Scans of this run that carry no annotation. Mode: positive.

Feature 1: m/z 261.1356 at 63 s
129.104   100
120.054   92
198.114   87
110.076   78
120.076   76
244.114   63
246.962   60
193.128   59
205.069   55
221.965   55
116.989   53
130.071   53
133.024   53
115.081   52
172.121   52
247.090   52
154.082   50
197.129   50
161.057   49
176.087   49
215.009   47
152.112   46
221.130   46
139.030   45
143.085   45
171.031   45
128.037   45
143.041   45

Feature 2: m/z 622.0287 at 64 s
622.029   100
540.006   16
477.990   6
558.016   5
393.970   4
475.993   4
455.985   3
413.977   3
331.952   2
415.972   2
351.958   2
541.009   2
457.983   1
289.944   1
291.938   1
395.966   1
353.954   1
125.990   1
290.926   1
373.965   1
559.020   1
287.947   1
391.977   1
352.945   1
269.936   1
274.932   1
478.990   1
333.949   1

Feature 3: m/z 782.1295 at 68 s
144.080   100
622.031   16
145.084   13
161.106   12
623.033   4

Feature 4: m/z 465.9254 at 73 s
127.033   100
202.064   86
264.868   39
128.038   36
141.047   30
262.872   16
185.039   16
156.058   16
465.930   15
266.865   12
144.083   11
203.065   8
201.052   8
463.915   8
120.079   7
348.163   6
205.058   6
128.016   6
158.072   6
227.022   6
159.078   5
248.096   5
157.039   5
199.077   5
136.077   5
139.029   5
266.788   5
420.888   5

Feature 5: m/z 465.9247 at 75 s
127.032   100
202.065   60
264.866   42
128.038   33
141.047   25
185.035   19
262.871   15
465.927   13
266.868   11
129.027   9
203.065   9
129.047   7
139.030   6
114.027   6
158.072   6
147.072   5
463.918   5
201.047   5
120.081   5
157.047   5
177.100   4
186.038   4
204.067   4
262.834   4
115.028   3
143.074   3
156.061   3
134.929   3

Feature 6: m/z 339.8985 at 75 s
293.891   100
212.977   82
214.976   79
291.897   38
295.894   34
280.861   24
266.864   23
264.869   20
262.865   16
282.857   15
276.875   15
213.979   14
133.054   10
179.056   10
239.124   9
263.115   9
120.074   8
294.893   8
246.110   8
149.027   8
278.880   8
297.145   8
197.938   8
223.050   7
169.078   7
215.981   7
173.949   7
99.006   7

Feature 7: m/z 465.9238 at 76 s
127.032   100
202.064   63
264.868   36
128.039   24
185.036   18
266.867   15
465.923   12
203.066   11
262.871   11
141.048   10
201.058   8
144.083   7
463.924   7
120.080   7
129.025   5
167.028   5
129.048   4
157.047   4
102.058   3
121.085   3

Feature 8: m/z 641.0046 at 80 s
602.024   100
603.021   26
518.012   23
640.999   20
341.151   16
639.303   15
175.033   15
560.598   14
115.088   13
548.514   12
196.068   12
359.124   12
458.012   12
171.949   11
430.147   11
240.174   11
604.142   11
198.998   10
296.108   10
394.895   10
482.141   10
538.000   10
580.248   10

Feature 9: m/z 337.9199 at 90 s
337.919   100
335.916   30
264.867   28
211.947   19
213.946   17
149.026   14
262.867   12
291.892   9
120.078   8
272.168   8
170.014   8
266.867   8
258.136   7
147.120   7
288.080   7
144.065   7
159.115   7
196.114   7
229.123   6
325.007   6
187.074   6
226.136   6
327.197   6
152.074   6
300.200   6
102.056   6
201.110   6
162.091   6

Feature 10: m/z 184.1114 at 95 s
105.071   100
103.053   19
106.077   15
97.966   5
113.971   4
104.060   3
148.975   3

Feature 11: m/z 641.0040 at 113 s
602.023   100
601.972   34
641.002   19
603.034   12
252.159   10
455.921   10
368.041   9
289.945   8
487.032   8
247.948   8
571.265   8
295.137   8
203.054   8
474.806   8
325.119   7
357.169   7
251.152   7
529.348   7
631.530   7
516.269   7
453.457   7
621.290   7

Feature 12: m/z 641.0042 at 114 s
602.025   100
601.968   13
582.010   11
540.012   10
518.005   8
621.921   8
270.178   8
220.141   7
603.033   7
175.076   7
438.198   7
323.028   7
539.211   7
350.958   6
390.108   6
316.107   6
217.077   6
562.982   6
348.995   6
368.956   6
597.299   6

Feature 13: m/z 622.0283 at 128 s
622.032   100
540.009   16
477.992   7
558.021   6
393.972   5
475.996   4
455.989   3
331.955   3
413.979   3
415.976   3
541.011   2
289.943   2
351.961   1
457.986   1
478.986   1
353.956   1
373.964   1
269.936   1
125.991   1
287.948   1
329.958   1
290.929   1
311.947   1
559.026   1
333.948   1
395.969   1
414.965   1
352.945   1

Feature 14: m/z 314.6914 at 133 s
173.126   100
116.072   34
197.102   31
128.108   25
112.089   19
313.189   19
214.123   16
255.138   16
202.064   15
173.089   15
129.105   15
120.087   14
158.088   14
239.154   13
296.189   13
175.118   13
157.102   13
169.105   12
213.162   12
215.110   12
285.194   11
172.113   11
159.077   11
152.101   10
195.148   10
312.162   10
187.139   10
227.173   10

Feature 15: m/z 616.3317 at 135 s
213.157   100
185.164   85
190.083   42
230.079   30
214.155   19
173.048   18
129.105   16
288.085   15
287.103   13
185.127   11
199.144   11
401.162   11
356.192   10
427.262   10
115.046   10
369.146   10
477.990   10
215.103   9
137.083   9
286.141   9
270.057   9
96.044   9
312.231   8
540.012   8
302.131   8
616.331   8
356.228   8
298.135   7

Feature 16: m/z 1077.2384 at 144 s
456.210   100
315.132   58
411.190   40
457.211   25
428.218   12
316.134   11
412.191   7
439.184   6
458.216   4

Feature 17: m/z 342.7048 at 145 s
253.166   100
270.192   67
245.113   34
129.102   21
185.101   18
187.105   15
254.163   14
201.122   13
183.146   12
211.142   12
130.048   11
183.114   10
238.166   10
186.118   10
211.111   9
258.129   8
181.063   8
239.149   8
233.169   7
101.070   7
273.153   7
232.124   7
227.094   7
304.122   7
256.181   7
236.134   7
198.074   6
235.158   6

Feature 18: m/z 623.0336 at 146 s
539.999   100
477.982   41
558.009   34
475.988   26
393.965   25
455.983   22
413.973   19
415.966   15
331.948   14
541.000   11
351.956   10
353.951   8
289.939   7
395.960   6
457.977   6
373.961   5
291.934   5
125.990   5
269.933   5
478.983   4
559.010   4
287.944   4
311.944   4
333.947   4
349.961   4
290.925   4
247.932   4

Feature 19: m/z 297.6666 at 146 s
249.096   100
221.103   95
267.108   71
263.113   37
166.060   35
110.070   31
169.135   28
250.083   23
176.080   20
222.104   14
204.074   12
235.115   11
268.112   10
132.104   9
209.111   8
239.108   8
264.120   7
194.094   7
231.089   7
167.062   6
233.098   6
288.182   5
116.071   5
156.077   5
205.106   5
289.184   4
213.986   4
234.904   4

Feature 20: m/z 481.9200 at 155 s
127.031   100
264.866   72
266.864   27
262.868   26
265.872   6
120.078   5
129.025   5
128.032   5
143.025   5
217.053   4
267.869   4

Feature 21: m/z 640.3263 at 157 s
325.183   100
440.246   45
298.137   29
213.084   27
211.141   24
297.185   20
183.152   20
602.021   19
129.098   19
197.122   17
280.158   16
280.129   16
231.096   15
116.068   14
326.165   13
228.134   13
173.096   12
185.057   12
242.144   12
270.107   12
228.165   12
395.148   12
267.114   11
201.081   11
244.126   11
196.059   10
159.096   10
186.080   10

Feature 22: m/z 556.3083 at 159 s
230.113   100
214.119   44
231.117   17
213.083   15
186.123   12
212.105   11
211.144   10
185.165   9
343.200   8
199.178   6
155.120   6
262.104   6
311.168   6
228.138   5
147.076   5
183.148   5
211.116   5
217.080   5
327.201   5
156.075   5
110.066   4
201.120   4
116.072   4
125.073   4
175.112   4
115.052   4
193.078   4
187.144   4

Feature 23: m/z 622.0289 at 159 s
622.029   100
540.006   16
477.989   6
558.016   5
475.994   4
393.970   4
455.988   3
415.972   2
413.977   2
541.008   2
331.951   2
351.958   1
289.942   1
353.956   1
457.982   1
287.946   1
290.926   1
373.962   1
478.988   1
269.936   1
291.938   1
125.991   1
559.016   1
395.966   1
329.956   1
311.948   1
391.973   1
349.961   1

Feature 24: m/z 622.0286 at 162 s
622.022   100
540.001   16
477.984   7
558.012   5
393.968   4
475.988   4
455.982   4
415.969   2
413.973   2
331.951   2
541.004   2
351.957   1
289.942   1
457.979   1
333.946   1
373.963   1
287.945   1
353.955   1
395.963   1
352.944   1
329.957   1
478.982   1
269.936   1
559.015   1
290.925   1
247.933   1
311.947   1
291.934   1

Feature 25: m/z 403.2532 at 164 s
173.126   100
201.122   30
129.105   21
203.135   16
143.116   14
187.141   12
174.132   12
132.104   11
110.071   9
233.149   9
199.108   9
199.178   8
215.138   8
189.124   8
101.074   8
398.208   7
186.167   7
185.153   7
255.153   7
128.112   7
227.100   7
102.057   6
183.153   6
155.120   6
211.115   6
197.123   6
202.067   5
227.182   5

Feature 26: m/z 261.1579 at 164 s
160.076   100
202.085   20
170.057   12
143.072   11
161.077   8
145.053   5
142.066   5
203.090   4
195.150   4
120.995   4
174.092   3
130.063   3

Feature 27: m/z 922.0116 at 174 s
922.015   100
300.144   20
241.099   8
302.203   7
301.140   6
283.120   5
789.987   4
791.003   3
920.420   3
328.182   3
300.108   3
514.152   3
272.186   3
284.125   3
457.243   3
238.127   2
557.267   2
130.109   2
129.101   2
143.119   2
247.944   2
570.260   2
321.928   2
577.262   2
623.262   2
229.116   2
334.147   2
159.033   2

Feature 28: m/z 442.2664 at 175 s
214.117   100
116.073   41
186.124   32
229.156   22
187.109   19
115.052   12
215.120   12
169.097   9
129.100   9
201.121   9
181.137   9
185.165   8
299.210   7
120.077   6
208.111   6
183.110   6
199.179   6
249.130   5
200.137   5
213.164   4
214.163   4
110.060   4
223.083   4
230.160   4
110.072   4
148.075   4
229.106   4
225.171   4

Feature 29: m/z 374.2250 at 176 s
197.128   100
215.139   94
243.135   62
110.075   30
102.057   30
242.147   30
120.081   25
225.062   20
132.101   20
245.186   19
170.117   17
129.104   17
202.064   16
211.145   15
112.084   15
171.116   15
198.131   14
155.057   13
131.119   13
195.152   12
127.034   12
180.106   11
355.955   11
187.143   11
216.137   11
239.117   11
135.067   10
197.094   10

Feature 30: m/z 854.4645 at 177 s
325.188   100
440.246   68
441.248   28
230.113   26
739.396   25
415.220   23
344.185   20
854.472   19
215.140   17
326.170   17
625.354   16
211.144   16
722.380   14
740.409   14
512.279   14
183.150   13
511.287   12
197.125   12
213.085   11
297.189   11
201.081   10
228.170   9
343.195   8
721.401   8
423.227   7
396.223   7
438.268   7
302.131   7

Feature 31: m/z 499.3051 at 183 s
169.135   100
272.159   70
197.129   69
110.073   60
129.103   45
223.145   40
120.078   36
379.187   31
201.124   27
175.106   26
197.164   25
185.069   25
253.093   25
213.155   23
242.152   20
187.107   20
173.090   19
215.142   19
186.125   19
183.147   18
198.123   18
469.305   18
267.113   18
231.102   17
352.156   17
136.077   16
166.061   16
195.148   16

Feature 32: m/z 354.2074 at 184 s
267.107   100
249.098   56
221.102   50
263.112   35
250.083   24
169.130   22
166.062   17
346.146   16
197.127   15
239.117   14
110.074   14
132.101   14
268.112   13
176.081   11
264.118   8
194.091   8
120.082   7
235.117   7
334.189   7
156.076   7
222.102   6
316.173   6
215.138   5
167.072   5
310.217   4
148.058   3
102.056   3
198.132   3

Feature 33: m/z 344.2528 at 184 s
185.164   100
120.082   33
186.166   23
129.100   20
183.115   19
231.167   18
132.103   14
197.128   14
155.117   11
245.185   11
130.051   9
183.145   9
138.093   8
178.055   7
143.082   7
225.125   7
111.078   6
187.141   6
217.035   6
233.090   6
240.141   6
203.063   6
293.093   6
278.162   6
95.064   5
213.155   5
199.180   5
181.112   5

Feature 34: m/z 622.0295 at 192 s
622.028   100
540.005   15
477.988   6
558.015   5
393.969   4
475.993   3
455.985   3
415.971   3
413.976   2
331.953   2
541.007   2
351.959   1
289.941   1
457.982   1
329.955   1
353.955   1
287.946   1
478.987   1
125.991   1
349.963   1
269.935   1
373.961   1
559.018   1
391.973   1
311.944   1
309.948   1
290.929   1
395.965   1

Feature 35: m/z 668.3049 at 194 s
173.091   100
603.265   66
167.082   49
490.218   47
306.119   42
235.119   35
249.102   29
604.268   28
622.027   24
256.104   24
244.127   23
306.153   20
195.077   20
110.069   18
561.256   17
207.122   17
391.196   13
169.098   13
464.240   13
211.141   12
355.170   12
393.167   12
196.078   11
146.060   11
229.119   10
419.189   10
562.251   9
233.159   9

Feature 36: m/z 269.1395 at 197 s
254.114   100
269.141   32
255.120   17
171.093   9
156.077   7
130.069   7
158.060   5
225.110   5
145.067   5
173.017   5
253.107   5
212.087   5
233.082   5
103.047   5
153.093   5
168.072   5
221.087   4
257.067   4
197.096   4
203.025   4
96.017   4
157.960   4
266.868   4
228.180   4
204.059   4
136.083   4
120.085   4
239.100   4

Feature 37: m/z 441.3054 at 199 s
185.164   100
213.158   77
116.071   25
229.155   19
186.168   9
199.182   9
214.163   7
213.130   6
264.864   6
178.068   5
120.080   5
266.866   4
183.116   4

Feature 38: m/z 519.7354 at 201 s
252.108   100
110.072   75
365.193   52
159.093   51
185.072   48
247.125   43
283.069   39
493.245   32
300.095   30
347.183   30
207.086   20
211.087   19
200.136   18
169.074   18
235.082   18
366.199   17
157.071   16
302.165   16
120.081   15
130.052   15
255.094   14
187.142   14
239.084   14
284.076   14
136.077   14
253.113   14
282.084   14
197.168   13

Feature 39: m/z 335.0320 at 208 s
254.115   100
335.027   16
255.118   14
333.033   10
234.970   9
156.068   7
170.082   4
213.070   4
120.082   4
232.968   3
147.046   3
212.085   3
183.055   3

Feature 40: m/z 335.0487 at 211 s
128.081   100
207.975   18
209.975   17
254.112   14
126.067   9
129.085   9
255.118   8
335.049   5
214.156   4
107.083   4
120.080   4

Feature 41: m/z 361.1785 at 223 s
169.104   100
215.111   44
170.106   21
186.131   16
113.044   16
181.122   13
135.115   13
281.197   9
230.189   7
130.052   7
113.068   5
132.081   5
127.059   5
282.202   5
107.088   4
166.054   4
197.099   4
232.142   4
117.065   4
149.029   3
240.182   3
216.027   3
108.073   3
231.188   3
304.934   3
97.034   3
120.034   3
145.077   3

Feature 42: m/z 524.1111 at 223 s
175.086   100
346.115   88
174.055   82
158.059   73
146.060   59
317.127   53
159.064   41
318.130   33
157.078   33
303.114   31
130.067   30
305.127   29
425.164   28
215.045   28
409.142   21
347.125   20
327.011   19
317.008   19
217.061   18
189.065   17
160.077   17
289.097   17
223.088   16
185.132   16
426.161   16
191.082   16
221.111   15
306.134   14

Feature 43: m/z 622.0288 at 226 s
622.029   100
540.006   16
477.988   6
558.018   5
393.969   4
475.994   4
455.987   3
413.974   3
331.952   2
415.973   2
541.008   2
351.960   2
289.943   1
457.982   1
291.938   1
290.928   1
395.966   1
125.992   1
353.952   1
478.988   1
269.936   1
287.947   1
373.962   1
311.944   1
416.957   1
309.954   1
333.949   1
247.933   1

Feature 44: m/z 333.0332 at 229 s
318.009   100
333.034   77
320.009   74
170.082   20
319.011   16
249.001   14
251.000   14
233.976   13
197.096   11
169.075   11
235.974   9
254.115   6
198.080   5
156.065   4
234.975   4
207.975   4
209.973   4
321.007   3
155.056   3

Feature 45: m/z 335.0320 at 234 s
254.114   100
335.031   24
255.119   14
333.032   10
320.014   10
234.968   9
117.072   8
156.069   6
203.070   5
187.103   5
176.092   4
180.097   4
197.093   4
318.009   4
232.965   3
168.070   3
183.051   3
202.132   3
206.980   3
317.966   3
155.066   3
157.095   3
271.726   3
318.147   3
332.184   3
161.080   3
151.152   3
262.971   3

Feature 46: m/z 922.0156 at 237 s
922.019   100
231.112   10
367.176   8
120.076   6
199.180   6
789.977   5
217.074   4
278.207   4
111.060   4
885.995   4
310.136   3
856.604   3
248.124   3
232.121   3
314.169   3
443.226   3
464.241   3
512.243   3
129.103   3
229.159   3
125.069   3
207.125   3
393.166   3
793.351   3
163.066   3
319.145   3
854.592   3
889.598   3

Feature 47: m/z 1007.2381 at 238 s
408.153   100
129.069   82
941.590   78
1003.868   78
884.916   72
836.123   71
397.200   70
974.297   69
258.152   68
385.173   68
811.293   68
433.222   67
1004.126   66
479.281   65
483.763   65
161.089   64
278.217   64
367.158   64
968.806   64
1004.013   64
935.353   63
964.921   63
997.451   63
202.120   63
620.231   62
182.095   60
367.193   60
820.753   60

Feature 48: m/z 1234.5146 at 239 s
1234.503   100
1228.513   7
1230.268   7
1232.537   7
1192.844   6
1213.862   6
367.167   5
1212.849   5
356.155   5
1001.257   5
1231.655   5
187.108   5
943.444   5
1232.242   5
1213.908   5
1053.739   5
1080.292   5
417.225   4
945.354   4
1232.891   4
933.285   4
273.103   4
969.784   4
1046.920   4
1229.530   4
1214.215   4
819.418   4
1226.448   4

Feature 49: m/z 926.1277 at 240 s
922.016   100
923.003   31
231.112   29
924.033   16
922.888   15
284.129   14
256.145   13
235.116   12
924.538   12
858.124   12
857.856   11
307.248   10
861.598   10
861.359   10
918.624   10
924.353   10
273.112   10
393.172   10
215.137   9
216.135   9
367.171   9
229.924   9
277.125   9
129.103   9
281.208   9
779.957   8
923.443   8
143.114   8

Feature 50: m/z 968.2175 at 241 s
203.103   100
968.220   26
187.145   17
910.453   12
911.184   11
204.106   10
910.709   10
910.941   9
910.192   7
183.149   7
911.458   5
917.688   5
910.605   4
943.432   4
961.217   4
963.731   4
215.138   3
966.649   3

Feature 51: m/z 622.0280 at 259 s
622.029   100
540.006   15
477.988   6
558.016   5
393.969   3
475.993   3
455.988   3
413.975   2
415.972   2
331.952   2
541.007   2
351.957   1
457.983   1
289.942   1
269.935   1
395.967   1
291.938   1
373.963   1
559.020   1
287.948   1
353.954   1
352.942   1
478.987   1
391.973   1
290.928   1
311.947   1
411.980   1

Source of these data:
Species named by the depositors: Coral
Mass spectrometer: Q Exactive
Dataset: Coral Organelles
